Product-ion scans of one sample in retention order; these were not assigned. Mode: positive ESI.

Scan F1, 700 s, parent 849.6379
(115.0769 44) (117.0920 100) (157.1212 25) (175.1334 86)
(186.1233 29) (215.1683 17) (233.1755 75) (235.1601 20)
(251.1872 19) (291.2182 24) (313.1987 30) (409.2630 21)
(447.2925 38) (448.2967 16) (467.3094 28) (496.3325 36)
(505.3316 36) (525.3524 24) (554.3705 21) (563.3756 46)
(583.3972 17) (583.8972 18) (603.4063 21) (621.4175 53)
(622.4272 18) (641.4319 32) (641.9367 16) (670.4614 39)
(679.4625 35) (680.4667 21) (699.4805 25) (728.9943 17)
(737.5100 28) (738.5132 33) (757.5256 20) (795.5464 35)

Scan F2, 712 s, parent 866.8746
(115.0779 28) (117.0920 73) (137.1072 20) (157.1247 39)
(175.1329 100) (186.1235 33) (233.1772 92) (291.2147 51)
(389.2519 18) (438.2852 18) (447.2899 39) (493.6551 20)
(496.3279 29) (497.3332 17) (505.3309 17) (512.6785 17)
(525.3570 24) (532.0181 18) (551.3729 17) (554.3788 32)
(554.8683 17) (563.3741 28) (583.3950 22) (583.9016 19)
(621.4160 19) (622.4157 21) (661.4413 20) (670.4557 25)
(679.4617 32) (699.9698 25) (728.4956 18) (737.4992 33)
(738.5002 18) (795.5397 32) (815.5616 17) (853.5957 41)

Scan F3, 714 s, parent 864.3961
(99.0822 16) (101.0967 15) (115.0743 14) (117.0921 100)
(157.1257 26) (175.1333 72) (186.1227 36) (195.1567 14)
(215.1436 15) (224.1649 14) (233.1747 65) (234.1775 22)
(244.1675 19) (291.2183 52) (380.2455 18) (389.2493 30)
(416.2708 17) (429.2810 18) (438.2869 21) (447.2904 22)
(467.3110 17) (496.8308 16) (505.3454 17) (525.3531 27)
(525.8613 22) (554.8837 21) (563.3757 36) (612.4077 34)
(621.4211 19) (641.4403 21) (737.5020 31) (757.5208 17)
(758.0181 16) (786.5389 19) (795.5414 25) (853.5957 27)

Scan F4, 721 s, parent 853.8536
(115.0757 51) (117.0908 60) (175.1296 61) (233.1747 100)
(273.1890 31) (291.2210 48) (313.2001 30) (409.2670 29)
(415.9357 33) (435.2835 47) (438.7920 41) (447.2918 61)
(467.3100 38) (487.3219 35) (496.3221 30) (505.3315 57)
(525.3547 67) (532.3551 45) (554.3713 54) (563.3798 50)
(583.3912 38) (583.8958 40) (590.4046 30) (612.4108 39)
(612.9091 29) (621.4199 51) (641.4311 52) (641.9399 46)
(670.4495 36) (679.4611 43) (699.4844 36) (699.9782 32)
(728.5027 28) (737.5001 74) (757.5154 31) (795.5472 31)

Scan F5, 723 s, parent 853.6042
(117.0908 52) (175.1343 100) (233.1783 63) (255.1588 38)
(313.2001 34) (389.2542 57) (409.2722 68) (447.2859 49)
(467.3091 55) (467.8112 36) (473.9776 43) (493.6632 35)
(496.3318 58) (496.8359 33) (513.0138 35) (525.3498 80)
(525.8440 35) (532.0193 51) (545.3625 34) (554.3725 39)
(563.3837 46) (583.3913 85) (612.4107 33) (621.4214 38)
(641.4373 64) (641.9368 47) (670.4500 59) (670.9489 41)
(679.4631 48) (728.4875 37) (737.5032 46) (786.5440 51)
(795.5460 58) (815.5587 33) (816.0705 40) (844.5789 39)

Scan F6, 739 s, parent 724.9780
(214.9153 1) (286.0858 1) (455.9894 1) (506.6804 1)
(537.9236 1) (560.9941 1) (562.0147 1) (562.9959 1)
(582.0152 11) (583.0271 1) (596.9721 1) (602.0237 7)
(619.6423 1) (619.9348 1) (622.0344 2) (639.9532 1)
(661.9457 3) (663.9456 3) (665.9376 1) (681.9575 13)
(682.9543 2) (683.9533 23) (684.0184 2) (684.9633 3)
(685.9528 9) (695.9763 2) (701.9614 100) (702.1240 2)
(702.9592 11) (703.9625 41) (704.9595 4) (711.9591 10)
(712.9557 1) (713.9603 5) (721.8184 1) (724.9731 5)

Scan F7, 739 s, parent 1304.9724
(622.0234 2) (681.9647 2) (683.9532 15) (684.9770 2)
(685.9454 6) (701.9624 100) (702.9633 17) (703.9598 49)
(704.9576 6) (711.9600 8) (713.9508 3) (1178.9104 1)
(1304.9672 20)

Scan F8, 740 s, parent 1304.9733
(681.9526 3) (683.9480 18) (684.9594 2) (685.9476 6)
(701.9612 100) (702.9664 16) (703.9605 39) (704.9647 4)
(711.9586 7) (712.9620 2) (713.9592 4) (1304.9730 15)

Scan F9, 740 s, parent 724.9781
(377.9149 1) (498.0058 1) (507.7923 1) (541.0129 1)
(556.7705 1) (560.9948 3) (562.0051 3) (562.9415 1)
(582.0159 8) (585.1458 1) (594.0910 1) (602.0208 7)
(621.9484 2) (622.0269 2) (623.9276 2) (626.6519 1)
(637.9451 4) (638.9503 2) (661.9429 3) (663.9468 4)
(665.9468 2) (681.9561 14) (682.9650 1) (683.9502 18)
(684.9503 3) (685.9493 11) (701.9628 100) (702.1954 2)
(702.9636 16) (703.9605 44) (704.9659 5) (711.9560 12)
(712.9532 1) (713.9589 9) (714.2448 1) (724.9782 5)

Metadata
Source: Mus musculus
Instrument: impact
Material: caecum tissue
Health: healthy
Method: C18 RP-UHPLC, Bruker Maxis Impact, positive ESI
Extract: methanol-water (1:1)
Data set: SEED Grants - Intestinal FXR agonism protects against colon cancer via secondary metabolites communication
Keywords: SEED Grants, Mouse, GNPS, Metabolomics
